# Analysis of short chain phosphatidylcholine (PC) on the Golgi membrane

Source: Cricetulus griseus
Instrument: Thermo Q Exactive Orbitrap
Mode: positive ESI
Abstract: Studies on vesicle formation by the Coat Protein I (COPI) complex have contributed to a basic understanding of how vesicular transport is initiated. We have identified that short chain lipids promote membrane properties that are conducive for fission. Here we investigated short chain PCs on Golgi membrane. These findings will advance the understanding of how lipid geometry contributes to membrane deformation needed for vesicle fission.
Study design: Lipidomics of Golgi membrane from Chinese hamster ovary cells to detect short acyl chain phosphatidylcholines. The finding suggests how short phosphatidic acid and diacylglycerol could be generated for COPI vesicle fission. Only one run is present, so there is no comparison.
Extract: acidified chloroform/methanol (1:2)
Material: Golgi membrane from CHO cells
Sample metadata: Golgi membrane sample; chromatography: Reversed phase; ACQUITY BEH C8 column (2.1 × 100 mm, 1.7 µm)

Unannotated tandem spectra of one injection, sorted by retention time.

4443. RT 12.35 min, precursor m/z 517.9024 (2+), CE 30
81.070:12,
84.081:9,
95.086:4,
102.092:100,
103.095:6,
109.101:2,
123.117:43,
124.120:5,
128.107:5,
130.086:17,
176.992:4,
184.169:4,
193.138:3,
202.107:32,
203.111:4,
284.185:16,
285.190:3,
311.294:14,
312.297:3,
324.216:3,
340.321:11,
367.308:5,
368.352:70,
369.355:19,
370.358:3,
385.269:6,
394.367:3,
402.211:6,
473.300:12,
474.302:5,
485.284:4,
517.902:7,
585.374:20,
586.377:6,
851.633:8,
852.639:5

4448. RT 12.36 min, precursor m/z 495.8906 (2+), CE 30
69.071:5,
81.070:17,
84.081:16,
86.060:14,
95.086:7,
102.092:10,
109.101:7,
123.117:48,
140.143:21,
155.010:8,
168.138:28,
184.073:6,
184.133:6,
202.107:59,
203.111:6,
234.101:7,
258.170:17,
283.263:8,
284.185:10,
311.294:17,
322.346:100,
323.350:33,
340.321:22,
340.357:35,
341.243:8,
341.323:6,
341.360:12,
368.351:69,
369.355:19,
420.323:12,
476.349:15,
477.353:8,
494.359:10,
495.891:8,
541.348:23,
542.350:6

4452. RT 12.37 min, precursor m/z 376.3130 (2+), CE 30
57.071:36,
62.061:10,
67.055:9,
81.070:20,
83.086:5,
84.081:5,
85.065:38,
95.086:7,
102.091:30,
123.117:62,
124.120:6,
130.086:21,
140.143:14,
162.076:10,
184.133:29,
202.107:57,
203.110:7,
297.739:7,
302.195:28,
303.199:7,
306.253:9,
311.294:68,
312.297:15,
324.216:12,
326.268:100,
326.770:53,
327.272:11,
340.320:11,
341.243:15,
368.352:83,
369.355:25,
376.313:15,
441.331:10,
568.455:7,
611.498:23,
612.501:11

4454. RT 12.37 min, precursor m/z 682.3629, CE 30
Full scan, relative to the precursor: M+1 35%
57.071:5,
337.023:5,
369.182:4,
393.085:15,
469.116:4,
525.180:31,
526.182:11,
581.242:100,
582.245:33,
637.303:18,
638.307:7

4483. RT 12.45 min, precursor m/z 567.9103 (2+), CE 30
81.070:17,
83.086:5,
84.081:13,
95.086:7,
102.092:14,
109.101:3,
123.117:74,
124.120:6,
166.159:5,
184.133:8,
202.107:81,
203.110:8,
228.122:4,
245.149:5,
284.185:30,
284.683:7,
285.182:7,
311.293:23,
312.297:4,
324.216:5,
340.320:5,
366.335:6,
367.307:9,
367.809:9,
368.351:100,
369.355:27,
370.357:5,
402.212:4,
467.858:24,
468.360:16,
468.859:6,
485.285:32,
486.287:7,
510.235:7,
513.252:7,
685.392:9

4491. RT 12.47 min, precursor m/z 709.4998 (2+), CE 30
102.091:7,
123.117:49,
124.120:5,
145.049:4,
166.159:11,
202.107:61,
203.110:4,
284.185:33,
284.683:6,
285.179:13,
311.294:17,
367.259:5,
368.352:100,
369.182:20,
369.355:29,
370.358:4,
394.368:6,
402.211:6,
467.859:6,
468.358:5,
485.285:24,
486.289:8,
508.896:8,
509.398:9,
509.899:5,
567.364:10,
568.363:6,
581.244:6,
609.447:8,
609.950:7,
651.529:4,
768.464:10,
769.464:4,
851.633:9,
852.636:4,
968.569:10

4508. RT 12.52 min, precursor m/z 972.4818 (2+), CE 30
337.023:4,
393.085:6,
469.118:2,
525.180:23,
526.183:6,
581.242:100,
582.246:33,
583.248:7,
637.305:70,
638.308:30,
639.312:7,
659.286:8

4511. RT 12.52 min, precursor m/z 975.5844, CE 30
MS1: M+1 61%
337.023:2,
339.286:7,
393.086:3,
525.179:11,
526.183:5,
581.242:33,
582.245:20,
583.249:6,
637.304:12,
638.308:8,
639.310:4,
659.286:100,
660.290:35,
661.293:2

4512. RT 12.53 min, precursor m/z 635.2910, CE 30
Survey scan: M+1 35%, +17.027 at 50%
57.071:17,
83.050:5,
147.116:8,
189.163:2,
239.046:7,
295.108:4,
337.022:34,
393.085:46,
469.116:19,
525.179:84,
581.241:100

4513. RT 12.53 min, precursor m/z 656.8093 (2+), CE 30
337.023:3,
393.085:4,
394.089:5,
470.120:2,
525.180:8,
526.183:25,
527.185:6,
581.242:18,
582.245:100,
583.248:30,
584.251:6,
637.305:3,
638.308:34,
639.311:11,
640.314:2,
659.286:6,
660.289:2

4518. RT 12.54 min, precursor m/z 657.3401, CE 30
57.071:7,
147.117:2,
239.046:2,
337.023:7,
338.027:4,
393.085:11,
394.089:11,
395.091:3,
469.117:3,
470.120:5,
471.123:2,
525.179:16,
526.183:43,
527.185:18,
528.187:4,
581.242:23,
582.245:100,
583.248:55,
584.250:10,
638.308:15,
639.311:9

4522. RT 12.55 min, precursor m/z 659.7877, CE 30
164.819:32,
391.163:54,
455.135:53,
585.254:50,
605.239:100

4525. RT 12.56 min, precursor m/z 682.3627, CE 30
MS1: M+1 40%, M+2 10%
57.071:2,
337.023:6,
393.086:13,
469.117:8,
525.179:44,
526.182:7,
581.242:100,
582.245:33,
583.247:2,
637.305:17,
638.306:6

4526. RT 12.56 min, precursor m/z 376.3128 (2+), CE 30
57.071:4,
62.061:19,
81.070:12,
84.081:5,
95.086:3,
102.092:100,
103.095:6,
123.117:51,
124.120:5,
128.107:5,
130.086:5,
234.177:4,
302.196:31,
303.199:6,
311.294:28,
312.297:6,
328.321:2,
340.321:3,
368.352:56,
369.355:14,
370.358:2,
376.313:13,
394.367:2,
424.305:4,
441.331:8,
568.456:13,
569.459:6

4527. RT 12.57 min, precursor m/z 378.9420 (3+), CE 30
81.070:29,
84.081:10,
89.060:12,
95.086:13,
102.092:53,
103.095:11,
109.101:15,
114.565:8,
123.117:100,
124.120:16,
143.094:67,
143.596:11,
145.049:9,
151.097:8,
156.102:8,
184.133:9,
202.107:77,
227.138:8,
243.146:11,
245.149:9,
302.195:10,
303.199:11,
311.294:33,
312.297:17,
326.268:27,
326.770:8,
333.248:96,
339.287:8,
368.352:55,
369.355:31,
370.358:12,
377.301:9,
377.317:8,
568.457:18,
569.460:13,
570.463:8

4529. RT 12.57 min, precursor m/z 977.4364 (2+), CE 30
581.242:4,
582.246:3,
659.287:100,
660.290:56,
661.294:15,
662.297:3

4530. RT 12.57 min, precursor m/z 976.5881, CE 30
339.286:3,
393.085:2,
525.179:7,
526.183:3,
581.242:17,
582.245:8,
583.248:3,
637.305:6,
638.308:4,
659.286:100,
660.290:39,
661.293:8

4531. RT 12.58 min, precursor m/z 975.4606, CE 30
337.023:5,
339.286:6,
393.086:8,
394.089:2,
469.116:3,
525.180:22,
526.183:12,
527.185:3,
581.242:66,
582.245:44,
583.248:15,
584.251:3,
637.304:24,
638.308:17,
639.311:8,
659.286:100,
660.290:33,
661.293:4

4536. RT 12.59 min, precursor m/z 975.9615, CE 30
337.023:3,
339.286:4,
393.085:4,
525.179:12,
526.183:5,
527.185:2,
581.242:34,
582.245:19,
583.248:8,
584.251:2,
637.305:13,
638.308:8,
639.310:4,
659.286:100,
660.290:30,
661.292:5

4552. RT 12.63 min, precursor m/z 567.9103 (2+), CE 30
81.070:16,
84.081:12,
102.092:10,
123.117:72,
124.120:6,
143.094:3,
145.050:4,
166.159:8,
184.133:4,
202.107:54,
203.111:5,
245.149:6,
284.185:38,
285.181:9,
311.294:22,
312.297:6,
324.216:4,
326.268:3,
328.320:3,
367.308:23,
367.809:12,
368.312:3,
368.352:100,
369.355:27,
370.358:4,
394.367:4,
402.212:3,
467.858:32,
468.359:20,
468.861:9,
485.285:37,
486.288:9,
567.910:3,
651.528:3,
685.390:10,
686.393:4

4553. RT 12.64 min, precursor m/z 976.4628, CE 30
393.085:3,
525.179:7,
526.182:3,
581.242:20,
582.245:9,
583.248:3,
637.304:7,
638.308:3,
659.286:100,
660.289:31,
661.292:4

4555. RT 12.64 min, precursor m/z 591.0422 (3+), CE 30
123.117:50,
124.120:5,
143.094:100,
143.596:17,
145.049:4,
156.102:9,
202.107:45,
203.111:5,
217.484:5,
227.139:9,
243.146:23,
243.648:6,
245.149:21,
284.185:5,
311.294:16,
312.241:62,
312.298:4,
312.575:41,
312.714:9,
312.909:12,
324.217:4,
326.269:28,
326.770:14,
367.308:11,
367.809:5,
368.352:41,
369.355:11,
378.943:4,
402.211:8,
445.254:7,
447.841:7,
448.343:6,
568.457:53,
569.460:18,
570.463:5,
611.499:8

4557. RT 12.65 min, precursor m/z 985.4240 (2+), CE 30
525.180:6,
581.242:24,
582.246:8,
637.305:20,
638.308:6,
659.287:100,
660.290:34,
661.293:7,
675.261:7,
676.263:3

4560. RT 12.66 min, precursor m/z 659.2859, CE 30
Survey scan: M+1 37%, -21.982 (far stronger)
391.164:1,
527.186:1,
528.191:2,
581.239:1,
582.245:1,
583.248:2,
584.251:7,
585.253:2,
640.314:1,
659.286:100

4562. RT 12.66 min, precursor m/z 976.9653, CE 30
393.086:2,
525.179:6,
526.182:2,
581.242:16,
582.245:8,
583.248:2,
637.305:6,
638.308:3,
659.286:100,
660.290:38,
661.293:7

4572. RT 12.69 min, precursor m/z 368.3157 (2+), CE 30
57.071:21,
62.061:12,
69.071:11,
71.086:5,
81.070:16,
83.086:7,
84.081:6,
85.102:6,
86.097:100,
92.570:5,
95.086:13,
97.102:5,
102.092:14,
109.102:11,
111.117:6,
123.117:72,
124.120:6,
135.117:5,
137.132:5,
147.117:6,
161.132:5,
181.026:17,
226.180:11,
286.201:71,
287.204:14,
311.294:58,
312.297:11,
322.310:6,
349.215:6,
366.305:8,
368.316:29,
370.185:5,
408.310:9,
425.336:15,
426.340:5,
568.457:13

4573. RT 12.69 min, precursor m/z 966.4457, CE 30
147.117:6,
239.047:4,
337.023:14,
393.086:19,
394.088:3,
469.117:10,
470.120:4,
525.180:48,
526.183:16,
527.186:4,
581.242:100,
582.245:41,
583.248:8,
621.309:4,
637.305:18,
638.308:9,
659.287:87,
660.290:32,
661.291:5

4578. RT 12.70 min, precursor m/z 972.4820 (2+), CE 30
337.023:4,
393.086:5,
469.116:3,
525.180:23,
526.183:7,
581.242:100,
582.245:33,
583.248:6,
637.305:69,
638.308:29,
639.311:6,
659.287:3

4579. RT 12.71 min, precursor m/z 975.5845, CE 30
147.117:2,
337.023:10,
338.027:2,
393.086:12,
394.089:4,
469.118:4,
470.120:2,
525.179:34,
526.183:17,
527.185:6,
581.242:100,
582.245:63,
583.248:26,
584.251:5,
637.304:36,
638.308:28,
639.311:11,
640.314:3,
659.286:97,
660.290:28,
661.292:6

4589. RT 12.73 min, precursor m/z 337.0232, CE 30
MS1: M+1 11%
55.055:3,
65.039:7,
83.050:100,
84.053:6,
98.985:4,
141.070:4,
151.015:12,
159.080:5,
163.015:11,
169.076:2,
175.015:12,
181.026:4,
187.015:2,
227.046:9,
254.981:2,
337.023:54

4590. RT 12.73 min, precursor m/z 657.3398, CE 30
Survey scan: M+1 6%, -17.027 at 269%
57.071:8,
83.050:2,
147.117:3,
239.046:2,
337.023:8,
338.026:6,
339.028:2,
393.085:12,
394.089:11,
395.091:5,
469.117:2,
470.120:6,
471.123:3,
525.179:13,
526.183:45,
527.185:25,
528.188:5,
581.242:15,
582.245:100,
583.248:63,
584.251:11,
638.308:13,
639.311:9,
640.313:2

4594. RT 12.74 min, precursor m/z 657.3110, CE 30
57.071:6,
337.023:8,
338.026:5,
393.085:10,
394.089:10,
395.091:4,
469.117:3,
470.120:6,
471.123:2,
525.179:13,
526.183:43,
527.185:17,
528.189:3,
581.242:14,
582.245:100,
583.248:44,
584.251:9,
638.308:13,
639.310:6

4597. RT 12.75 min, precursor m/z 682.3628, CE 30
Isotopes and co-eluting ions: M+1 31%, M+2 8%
57.071:2,
337.022:8,
393.085:13,
469.116:6,
525.180:35,
526.182:9,
581.242:100,
582.245:37,
583.249:2,
637.305:18,
638.307:8

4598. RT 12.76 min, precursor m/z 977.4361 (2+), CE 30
581.242:5,
582.246:5,
583.248:2,
637.305:3,
638.309:3,
659.287:100,
660.290:44,
661.293:12,
662.295:2

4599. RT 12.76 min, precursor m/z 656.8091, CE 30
57.071:6,
147.117:2,
337.023:7,
338.026:4,
393.085:10,
394.089:9,
469.117:3,
470.119:5,
525.179:12,
526.183:41,
527.186:10,
581.242:15,
582.245:100,
583.248:30,
584.251:6,
638.308:14,
639.310:5

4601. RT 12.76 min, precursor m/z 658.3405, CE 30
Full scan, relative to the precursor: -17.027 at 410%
57.070:5,
64.916:2,
337.023:4,
338.026:5,
339.028:3,
391.163:2,
393.086:5,
394.089:10,
395.091:9,
470.120:3,
471.124:4,
525.181:3,
526.183:18,
527.185:37,
528.188:13,
581.242:4,
582.245:26,
583.248:100,
584.251:40,
585.253:6,
639.311:14,
640.314:6

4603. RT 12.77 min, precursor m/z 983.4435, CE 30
147.117:6,
337.023:6,
393.086:11,
469.115:3,
525.180:33,
526.181:10,
581.242:100,
582.245:35,
583.249:6,
637.305:32,
638.308:12,
659.286:38,
675.261:9

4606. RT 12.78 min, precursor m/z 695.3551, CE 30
57.071:3,
59.061:100,
60.082:19,
83.050:6,
102.092:4,
123.117:4,
130.086:3,
181.026:7,
271.109:2,
283.109:2,
313.119:6,
337.023:4,
368.352:3,
369.182:14,
370.185:3,
393.086:6,
469.117:3,
525.180:16,
581.242:34,
583.220:2,
637.304:4,
639.284:2

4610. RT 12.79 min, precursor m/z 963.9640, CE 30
147.117:2,
337.023:10,
393.086:15,
469.117:5,
525.180:39,
526.184:8,
581.242:100,
582.245:32,
583.248:5,
621.310:20,
622.312:6,
637.305:31,
638.308:10,
639.310:2

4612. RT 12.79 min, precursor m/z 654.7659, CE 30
57.071:6,
147.117:2,
239.046:2,
337.023:10,
393.085:15,
394.089:3,
469.117:6,
525.179:44,
526.182:14,
581.242:100,
582.245:41,
583.248:8,
637.304:10,
638.308:5
